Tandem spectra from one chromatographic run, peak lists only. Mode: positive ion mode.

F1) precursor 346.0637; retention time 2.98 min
{"Mz": [97.0345,126.9677,149.0598,151.0339,152.9866,173.0101,177.0032,182.0821,205.1185,221.0364,223.1328,237.0344,241.0454,243.1754,265.0962,303.0814,315.0480,317.0231,332.0490,333.0746,344.2438,346.0684], "abundance": [379,388,553,330,602,417,408,330,534,437,398,543,330,543,330,330,369,398,980,447,427,1000]}

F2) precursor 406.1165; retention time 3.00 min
{"Mz": [95.0849,124.9850,176.0136,193.1748,233.0964,243.1436,251.0901,253.1142,261.0825,269.1039,271.1208,273.1095,279.0940,297.0431,297.1033,298.1063,315.1163,345.2423,383.0587,383.1016,384.1068,404.1505], "abundance": [84,65,62,55,52,56,90,113,91,91,58,56,355,58,1000,307,84,61,76,306,131,64]}

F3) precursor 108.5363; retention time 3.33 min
{"Mz": [87.0047,95.9972,99.0133,99.9365,104.0378], "abundance": [1000,469,691,235,284]}

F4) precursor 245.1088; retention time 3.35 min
{"Mz": [130.9986,131.0499,133.0623,153.0072,154.0705,159.0418,159.0692,173.0553,175.0392,181.0219,189.0546,190.0570,200.0715,202.0531,210.0648,213.0530,216.0476,229.0899,230.2608,231.0985,233.0964,239.1135], "abundance": [312,437,287,275,300,275,312,262,675,375,1000,700,400,425,413,287,275,400,550,325,300,375]}

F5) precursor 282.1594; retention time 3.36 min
{"Mz": [98.9765,121.1046,158.9989,165.0306,176.0109,182.0926,190.7875,194.1238,200.1168,201.0937,203.0311,209.1255,211.2429,223.1745,252.9098,255.1390,263.0085,263.1455,264.1475,272.1515,273.1514,282.1603], "abundance": [96,104,246,84,91,74,86,96,84,86,74,99,102,74,84,137,76,188,271,112,419,1000]}

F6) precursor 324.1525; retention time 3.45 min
{"Mz": [81.0692,158.9989,177.0079,191.0174,211.0874,220.9946,230.1207,239.0711,253.1058,263.0074,271.0988,281.0799,298.1541,299.0908,300.1373,301.1490,306.1362,307.1495,308.0923,309.2340,315.1459,316.1498], "abundance": [325,276,266,177,212,246,232,355,177,202,394,1000,202,286,241,207,419,256,192,187,951,305]}

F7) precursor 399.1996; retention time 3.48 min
{"Mz": [86.0665,105.0327,106.0247,121.0688,172.9942,203.1689,204.0014,207.0643,215.1107,221.0802,234.9926,238.9907,282.1000,284.0843,293.2588,311.1538,315.6576,332.1116,345.0759,355.1078,386.0822,399.2032], "abundance": [73,143,70,83,91,70,101,65,75,68,94,101,86,73,81,70,81,107,120,73,94,1000]}

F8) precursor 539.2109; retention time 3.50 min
{"Mz": [167.0362,207.0632,233.0821,239.1010,281.0793,291.1242,299.0905,385.1128,393.1503,395.4850,435.1673,453.1753,454.1745,454.9405,455.1897,498.4951,507.4987,507.9937,510.0017,519.2197,537.1537,539.2117], "abundance": [38,31,34,33,48,31,54,34,45,62,112,541,42,36,41,60,126,44,31,30,30,1000]}

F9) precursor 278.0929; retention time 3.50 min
{"Mz": [121.0637,133.0650,147.1204,161.0960,173.0991,177.0118,183.0693,185.0457,189.1315,192.0678,198.9559,205.0676,213.0545,221.0347,226.0681,231.9344,235.0749,244.0747,259.0960,260.0933,262.1428,278.0960], "abundance": [155,293,227,129,173,170,151,202,281,158,148,148,145,180,729,151,1000,262,417,196,132,574]}

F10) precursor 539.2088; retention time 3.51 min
{"Mz": [95.0161,175.0341,207.0695,281.0771,299.0936,320.6730,328.0571,365.0768,393.1515,395.4748,408.9677,435.1598,435.7643,453.1752,454.1873,498.4975,507.4966,515.2551,521.1068,526.3247,537.3000,539.2086], "abundance": [56,72,125,90,95,72,55,56,87,92,58,240,56,703,150,114,360,76,56,69,55,1000]}

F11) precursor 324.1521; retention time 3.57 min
{"Mz": [109.0993,111.1199,194.1272,200.9999,208.1252,219.0226,239.0695,239.1342,248.1362,253.1362,269.1413,271.1064,281.0708,289.0538,291.1344,299.0953,300.1431,301.1510,306.1384,314.1365,315.1473,324.1512], "abundance": [217,313,263,341,217,230,286,290,258,244,355,226,470,217,267,226,530,258,751,548,1000,797]}

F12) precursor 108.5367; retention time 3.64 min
{"Mz": [77.9981,87.0046,96.0089,98.0182,99.0444,104.0350,105.0154,105.9987], "abundance": [134,849,1000,74,87,101,171,124]}

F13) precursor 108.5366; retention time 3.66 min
{"Mz": [78.0037,87.0050,96.0072,104.0352], "abundance": [344,1000,633,300]}

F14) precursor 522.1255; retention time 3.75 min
{"Mz": [94.0546,189.1173,191.1404,221.0974,231.0545,250.9152,254.1236,269.0773,274.0720,275.0768,287.2466,301.0583,323.2525,336.2164,400.2597,408.0260,442.2489,478.1364,498.4877,498.7336,507.4949,522.1227], "abundance": [25,30,43,25,69,27,27,42,1000,210,28,33,27,33,25,28,32,48,104,34,60,586]}

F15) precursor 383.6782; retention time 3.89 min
{"Mz": [136.0748,143.0868,203.0905,218.0964,257.0206,259.0963,283.1097,306.1452,313.1407,327.1312,352.1635,355.1721,360.6746,361.1668,368.6730,369.1716,369.6833,370.1779,374.6727,375.1743,375.6726,383.6778], "abundance": [10,11,9,8,9,9,8,8,17,9,11,8,28,9,37,31,35,16,112,47,8,1000]}

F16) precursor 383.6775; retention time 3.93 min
{"Mz": [81.0364,130.0637,184.0530,195.1012,207.1207,225.1208,273.3274,280.0687,309.1296,340.1758,352.1611,353.1138,360.6749,368.6691,369.6769,374.6753,375.1020,375.1737,375.6748,381.1570,382.0887,383.6780], "abundance": [26,59,24,27,25,23,23,26,29,25,45,30,40,42,36,74,30,80,44,28,29,1000]}

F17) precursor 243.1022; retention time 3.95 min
{"Mz": [128.0666,131.0509,154.9981,156.1012,158.0343,171.0465,173.0550,179.9025,179.9800,185.0459,188.0432,189.0540,201.0612,203.0657,211.0680,212.0823,213.0576,216.1103,228.0830,229.0923,233.0973,243.1043], "abundance": [131,138,61,102,61,68,73,61,48,66,57,397,116,61,63,66,107,63,91,104,54,1000]}

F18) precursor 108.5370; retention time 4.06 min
{"Mz": [77.9985,87.0047,96.0099], "abundance": [406,1000,771]}

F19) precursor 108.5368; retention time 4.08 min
{"Mz": [77.9986,87.0032,95.0132,96.0122,100.0227], "abundance": [469,1000,438,438,344]}

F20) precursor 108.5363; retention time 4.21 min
{"Mz": [82.9946,87.0064,96.0135,106.9503], "abundance": [387,1000,645,226]}

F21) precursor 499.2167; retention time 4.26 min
{"Mz": [107.0655,123.1163,137.0616,224.0461,231.0993,258.0379,266.0808,273.0711,283.0606,336.1110,345.1219,366.2127,368.2599,375.1647,383.1315,413.1823,414.1908,430.1912,460.8861,481.3708,497.1684,499.2197], "abundance": [85,82,147,103,85,97,82,88,114,82,123,111,167,91,111,1000,176,106,94,103,109,871]}

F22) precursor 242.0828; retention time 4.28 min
{"Mz": [81.0705,131.0518,133.0622,141.0213,160.0468,168.0774,176.9804,187.0879,196.0807,198.1875,199.9918,201.0497,207.1138,214.0589,215.0896,216.9436,219.0798,222.0716,224.0668,226.1821,227.0655,242.0851], "abundance": [42,44,65,44,42,46,38,63,55,51,46,38,44,51,46,77,109,48,40,190,151,1000]}

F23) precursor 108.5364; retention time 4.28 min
{"Mz": [86.0214,90.0061,96.0123], "abundance": [371,393,1000]}

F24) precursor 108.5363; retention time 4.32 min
{"Mz": [86.0270,87.0042,95.0311,96.0096,98.0282,99.0107,105.0007], "abundance": [89,945,206,1000,175,210,125]}

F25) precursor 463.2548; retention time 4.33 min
{"Mz": [95.0849,119.0840,127.0397,131.0814,133.0983,137.1343,161.1338,162.1389,169.0903,173.1175,179.1449,180.1475,197.1582,237.1447,277.1828,305.1794,323.1891,324.1926,341.1955,342.2052,359.2109,360.2061], "abundance": [141,77,171,75,99,81,317,80,71,123,293,93,89,192,80,214,549,203,1000,122,212,80]}

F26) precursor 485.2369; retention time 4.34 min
{"Mz": [177.0539,179.1463,217.0529,255.1230,259.0924,285.1487,295.1259,313.1299,318.1230,339.1941,375.9179,381.1918,382.1864,399.1992,400.2036,428.8587,446.8655,447.9241,472.1918,482.2291,482.7353,485.2368], "abundance": [16,26,17,20,16,15,18,54,18,21,16,37,15,649,143,15,24,17,15,16,15,1000]}

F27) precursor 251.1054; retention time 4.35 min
{"Mz": [81.0364,83.0877,85.0600,98.9741,109.1086,147.0355,162.0603,163.0701,177.1277,178.0739,179.1448,190.0864,198.0885,199.0815,201.0450,208.0860,213.0070,214.9398,217.0934,234.0560,238.0831,244.9580], "abundance": [116,104,108,154,151,116,135,139,112,239,131,243,112,656,120,1000,193,112,448,170,135,235]}

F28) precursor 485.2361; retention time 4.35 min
{"Mz": [161.1316,235.1274,259.1113,285.1342,313.1378,325.1297,327.1504,335.6507,339.1725,343.2106,375.1653,381.1960,381.6858,394.8811,399.2002,400.1578,400.2023,401.2076,446.8612,482.7284,483.2221,485.2367], "abundance": [26,19,25,57,26,20,20,20,35,21,25,81,27,17,710,18,102,55,19,21,39,1000]}

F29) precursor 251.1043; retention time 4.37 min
{"Mz": [111.0803,121.0988,128.0385,128.9887,133.0994,172.0721,190.0741,199.0825,204.9911,208.0863,217.0504,217.0657,217.0918,219.0972,225.0330,226.9551,233.1351,234.0904,234.9553,237.0253,238.1008,242.0967], "abundance": [104,145,122,258,118,136,127,344,145,1000,127,127,113,140,113,158,163,163,308,145,131,208]}

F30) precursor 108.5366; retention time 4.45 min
{"Mz": [87.0021,94.0788,95.9958,99.0026], "abundance": [1000,562,438,438]}

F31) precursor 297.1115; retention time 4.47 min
{"Mz": [137.0598,143.0318,151.1113,155.0179,161.0311,169.1011,175.0372,187.0363,201.9967,211.0270,213.0603,230.0701,230.1167,230.9401,240.8806,253.0913,266.0524,271.0869,275.0893,287.0789,295.0964,297.1106], "abundance": [53,50,62,50,60,53,85,57,67,57,50,71,71,60,73,73,60,53,89,119,69,1000]}

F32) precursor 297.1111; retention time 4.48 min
{"Mz": [81.0706,83.0892,95.0550,117.0656,131.0024,131.0672,175.0397,189.0536,232.9246,235.1251,238.0595,243.1072,247.0790,248.9406,251.9304,259.0860,264.0884,272.9131,278.2256,287.0870,295.1854,297.1089], "abundance": [30,38,30,38,37,30,113,28,27,31,26,29,26,29,33,30,33,28,34,30,33,1000]}

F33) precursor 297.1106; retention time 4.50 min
{"Mz": [152.9280,155.0152,173.0564,175.0415,176.9413,199.1126,207.0861,224.9455,229.0940,237.1193,246.0143,248.9388,253.9155,267.0908,268.9438,274.3090,275.1176,277.2161,278.8987,295.1871,295.2950,297.1142], "abundance": [105,85,77,97,73,93,105,129,141,93,81,69,137,97,73,117,81,77,85,117,93,1000]}

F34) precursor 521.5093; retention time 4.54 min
{"Mz": [95.0100,140.9541,182.0677,189.0908,229.0872,242.0814,251.0619,264.1721,265.0805,277.1541,323.0826,347.6895,369.8872,403.2262,457.7755,465.7915,472.9403,498.4935,498.9981,507.4977,507.9952,509.0118], "abundance": [222,128,179,158,184,132,132,115,120,141,197,150,137,167,167,145,137,1000,192,560,295,137]}

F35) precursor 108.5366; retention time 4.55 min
{"Mz": [87.0041,96.0080,97.5167,98.4327,98.5117,98.8023,99.0138], "abundance": [92,134,176,49,1000,39,84]}

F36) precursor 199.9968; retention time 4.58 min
{"Mz": [125.0021,128.0632,129.0713,141.0711,157.0656,158.0751,158.9670,159.0152,161.0180,167.0363,169.0677,171.0810,175.9741,176.0192,176.9790,179.0949,184.0885,191.0369,192.9547,194.9920,198.0573,199.9949], "abundance": [220,387,357,387,583,387,184,190,173,220,232,512,393,262,726,173,1000,190,161,434,179,428]}

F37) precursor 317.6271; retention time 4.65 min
{"Mz": [149.0603,161.0577,171.0806,195.0867,209.1066,216.1094,217.1265,220.0952,230.0867,234.0950,238.1044,243.0971,252.1058,253.1015,261.1122,265.0893,273.0865,274.1015,274.1446,283.1028,284.1109,295.1134], "abundance": [215,300,165,192,169,246,319,177,212,227,596,469,435,181,192,327,231,635,181,1000,169,346]}

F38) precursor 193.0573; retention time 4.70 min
{"Mz": [114.9793,122.9155,141.0683,143.0160,152.0596,152.9429,152.9576,153.0725,157.9892,161.0352,165.0647,170.0354,170.0621,171.0690,172.0815,179.0442,182.0498,184.0583,187.0661], "abundance": [590,721,394,394,312,344,524,508,295,951,328,1000,312,459,623,967,410,459,508]}

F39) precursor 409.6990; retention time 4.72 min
{"Mz": [107.8986,110.1072,130.0640,152.0691,203.1809,271.1483,284.1526,288.8980,297.1505,357.1910,357.6966,360.1809,367.0444,367.6931,368.8878,369.8811,370.8878,372.8748,377.1142,380.0629,395.6865,409.6974], "abundance": [59,57,125,61,61,91,59,61,85,75,57,59,109,61,67,57,146,61,85,69,61,1000]}

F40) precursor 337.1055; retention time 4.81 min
{"Mz": [95.0106,146.9956,191.0729,205.0628,220.0740,224.0889,233.0453,243.0732,260.1006,268.0925,273.0929,282.0954,283.1033,284.0946,291.1000,292.3118,294.1054,301.1199,305.0279,305.1206,314.1171,337.1051], "abundance": [59,43,37,35,49,56,51,41,38,41,87,1000,50,47,145,35,256,44,41,86,46,315]}

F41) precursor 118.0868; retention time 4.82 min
{"Mz": [96.9949,103.0163,118.0844], "abundance": [125,181,1000]}

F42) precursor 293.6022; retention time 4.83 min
{"Mz": [117.0692,193.0787,202.0986,214.0470,214.0758,221.1196,225.0431,233.0700,243.0517,251.0692,252.0895,258.1196,264.0809,266.1743,269.0871,275.0800,277.1194,282.0980,284.8437,287.0719,290.0699,290.1232], "abundance": [132,153,138,164,286,143,212,175,153,1000,143,153,159,159,138,233,164,995,206,164,159,190]}

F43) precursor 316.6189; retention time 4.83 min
{"Mz": [131.0943,149.0581,166.9996,207.0842,215.0854,220.0913,237.0789,238.0983,251.0967,252.0574,260.0863,273.0894,277.1431,282.0959,283.0937,283.1230,291.1081,294.1042,297.9123,305.1151,313.1149,315.0896], "abundance": [27,118,23,39,42,26,50,25,35,27,37,33,27,1000,37,27,68,126,25,116,34,33]}

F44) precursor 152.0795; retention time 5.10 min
{"Mz": [99.0307,110.0102,111.0142,117.0383,120.0577,121.0322,123.0457,127.0036,129.0636,131.0565,132.0385,132.0707,133.0616,138.0654,140.0671,141.0693,146.0274,147.0201,147.0349,150.0704], "abundance": [115,88,165,126,268,92,153,142,1000,84,134,126,188,203,46,80,176,96,84,230]}

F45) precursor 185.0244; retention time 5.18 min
{"Mz": [97.9897,98.9758,129.0420,133.9848,137.9716,142.9843,152.0356,152.9552,161.0382,162.0050,163.9594,170.0430,172.0304,172.9705,173.9689,174.9778,178.9751,179.0403], "abundance": [200,538,413,375,225,650,350,225,1000,350,387,850,288,500,337,400,363,462]}

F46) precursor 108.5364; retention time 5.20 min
{"Mz": [87.0043,95.0119,96.0102,107.0215], "abundance": [341,141,1000,135]}

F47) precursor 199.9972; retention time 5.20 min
{"Mz": [90.9487,106.9922,114.9717,117.0748,124.9951,141.9613,147.0786,158.0049,158.9696,165.0849,173.0564,174.9823,175.9708,176.0135,176.9838,177.1570,181.9868,185.0403,192.9974,193.9728,194.9929,199.9958], "abundance": [82,73,90,102,94,78,139,580,188,69,167,127,114,78,498,86,90,139,69,151,118,1000]}

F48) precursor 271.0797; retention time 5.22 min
{"Mz": [81.9489,147.0484,149.0552,161.1333,174.0722,200.9288,209.0211,213.0199,226.0240,233.0379,234.0456,234.1089,236.0704,242.0391,247.0465,249.9105,251.0407,252.0004,252.0596,257.0682,258.0588,265.0430], "abundance": [202,196,185,190,190,232,369,173,185,1000,185,262,202,595,179,190,798,250,375,423,530,363]}

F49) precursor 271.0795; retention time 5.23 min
{"Mz": [137.1066,190.0186,195.0070,204.0059,218.0341,219.0358,224.0397,225.0137,233.0413,234.0465,235.0463,241.0508,242.0435,243.0265,243.0543,248.9294,251.0407,252.0539,254.0547,257.0306,257.0692,260.0761], "abundance": [223,174,147,152,190,163,174,147,1000,152,277,293,239,228,207,147,446,462,147,185,288,391]}

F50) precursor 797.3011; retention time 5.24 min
{"Mz": [266.9793,296.7720,394.9530,395.0748,395.1688,396.1724,397.0922,397.1741,403.1394,404.1346,410.0896,410.1123,424.8154,425.1223,426.1243,427.1256,443.1341,466.1500,609.1638,623.1973,624.4744,708.6213], "abundance": [15,12,15,151,1000,195,13,22,47,13,40,29,12,664,163,16,24,37,15,15,12,16]}

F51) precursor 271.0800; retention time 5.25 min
{"Mz": [106.0863,156.0110,165.0544,180.0003,190.0219,215.0816,220.0278,227.0214,228.0340,232.0270,232.0443,233.0413,241.0480,241.2307,242.0431,243.0549,243.7798,248.0709,251.0330,252.0522,257.0668,260.0701], "abundance": [521,388,306,316,531,337,439,428,357,418,408,755,326,296,316,469,296,337,510,796,1000,388]}

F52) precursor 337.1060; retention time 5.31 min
{"Mz": [95.0862,121.0646,127.0216,153.0092,157.0997,176.0247,179.0453,216.1138,225.0815,243.1133,253.0474,271.0512,291.9954,294.9213,296.2702,299.8907,309.2492,311.0717,312.9312,335.1063,335.1856,337.1018], "abundance": [128,124,133,280,119,124,142,161,261,128,119,119,128,542,119,128,161,119,138,147,183,1000]}

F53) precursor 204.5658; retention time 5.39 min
{"Mz": [114.9718,124.9646,128.9533,133.1009,143.0244,146.9606,147.1202,169.0554,169.9769,169.9984,173.9778,179.0515,181.0309,182.0529,185.0587,191.0472,192.0390,192.0847,192.2031,193.0367,193.0608,203.0408], "abundance": [263,58,76,44,51,143,46,51,48,65,74,134,81,102,189,67,1000,62,58,53,48,74]}

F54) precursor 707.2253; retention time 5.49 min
{"Mz": [229.0891,248.0618,251.0691,252.0731,257.0668,266.0723,267.0774,269.0804,270.0825,275.0770,285.0455,292.0961,303.0533,362.1017,371.1064,372.1087,380.1102,476.1409,477.1441,479.1465,480.1519,496.6552], "abundance": [45,20,1000,148,85,176,29,298,46,55,19,25,24,77,299,56,77,479,103,281,67,29]}

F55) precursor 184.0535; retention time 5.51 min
{"Mz": [78.9854,84.9565,102.9528,129.0692,142.0470,143.0723,144.1384,144.9540,152.0334,152.1332,153.0699,156.1402,159.9713,160.9854,161.0350,168.0589,170.0402,172.0383,178.9618,179.0489,182.0383,182.0597], "abundance": [71,90,145,90,141,86,82,106,345,145,106,94,502,98,733,86,1000,122,137,459,157,310]}

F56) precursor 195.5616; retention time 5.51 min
{"Mz": [83.0682,98.9903,122.0304,128.0630,135.0455,152.0316,155.0872,157.0665,161.0362,165.0802,168.0581,170.0086,170.0410,173.0471,174.9768,179.0503,182.0520,184.0451,184.2146,189.8283,193.0187,193.0597], "abundance": [45,43,54,90,81,363,193,129,1000,71,77,73,929,144,182,288,172,73,67,54,52,283]}

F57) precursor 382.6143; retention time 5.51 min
{"Mz": [91.1017,95.0488,152.0333,159.0424,175.0420,187.0304,229.0862,250.0575,257.0681,257.2932,266.0736,275.0749,285.0473,303.0522,313.1429,317.9933,321.0665,332.8985,339.9068,368.8773,371.1028,380.1041], "abundance": [263,172,183,226,204,161,640,183,258,285,1000,661,215,263,382,226,323,253,161,263,758,199]}

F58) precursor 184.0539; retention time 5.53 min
{"Mz": [84.9613,95.0513,141.0413,141.9630,142.9863,143.0881,149.1314,152.0298,153.0295,159.9684,161.0086,161.0367,161.0966,161.1569,169.0446,170.0420,172.9453,178.0548,179.0465,181.0171,182.0578,184.0533], "abundance": [331,136,160,314,213,201,148,331,177,420,166,822,142,136,166,1000,166,195,787,213,657,213]}

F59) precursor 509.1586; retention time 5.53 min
{"Mz": [203.0851,229.0864,251.0698,252.0580,269.0763,281.0812,282.0841,283.0926,299.0942,300.0931,305.0893,306.8739,318.0976,322.1082,347.9833,358.7980,375.1060,400.8492,402.3583,413.3239,454.8492,507.2169], "abundance": [70,70,400,90,112,1000,219,109,337,97,75,70,80,95,95,97,90,80,78,70,97,85]}

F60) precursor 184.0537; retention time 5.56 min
{"Mz": [95.0498,97.9663,129.0677,131.9736,139.0516,141.9628,142.9229,142.9855,151.0447,151.0548,152.0294,155.8057,159.9642,161.0356,162.9380,170.0177,170.0416,170.0784,179.0468,179.0722,181.0035,182.0526], "abundance": [419,726,452,355,500,355,274,903,323,419,661,468,613,1000,419,452,758,371,355,323,371,871]}

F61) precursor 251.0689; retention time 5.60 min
{"Mz": [131.0839,163.1065,172.9644,181.9967,182.9910,195.0517,197.0853,208.0337,216.9612,219.0358,226.0347,227.0352,229.0695,238.0605,240.1064,251.0667], "abundance": [89,49,52,135,49,58,72,72,58,84,72,69,78,101,89,1000]}

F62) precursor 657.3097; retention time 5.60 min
{"Mz": [141.0216,227.1279,267.1244,330.8763,337.0984,339.9857,341.9740,343.2050,345.1372,359.1171,413.1770,414.2148,450.1547,453.2011,479.7711,479.8224,532.9921,603.7569,604.4784,649.4622,654.0043,657.3069], "abundance": [47,80,72,47,128,65,56,44,59,79,107,49,49,110,43,44,52,45,43,62,49,1000]}

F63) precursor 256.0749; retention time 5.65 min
{"Mz": [159.0293,181.0667,186.9151,189.0137,198.9130,200.9151,201.0267,203.9428,213.9243,217.0502,221.9604,227.0393,227.0716,229.0513,234.9397,236.0388,236.7615,238.0300,243.0612,244.0778,252.0710,252.9464], "abundance": [216,243,225,216,252,198,270,207,198,478,261,955,640,919,387,514,396,306,450,522,279,1000]}

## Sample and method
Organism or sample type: Citrus sinensis
MS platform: maXis 4G
Preparation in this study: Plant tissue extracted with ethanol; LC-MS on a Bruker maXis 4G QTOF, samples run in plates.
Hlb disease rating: 1
Genotype: rootstock: Swingle
Strain: Hamlin
Material: Leaf
Study: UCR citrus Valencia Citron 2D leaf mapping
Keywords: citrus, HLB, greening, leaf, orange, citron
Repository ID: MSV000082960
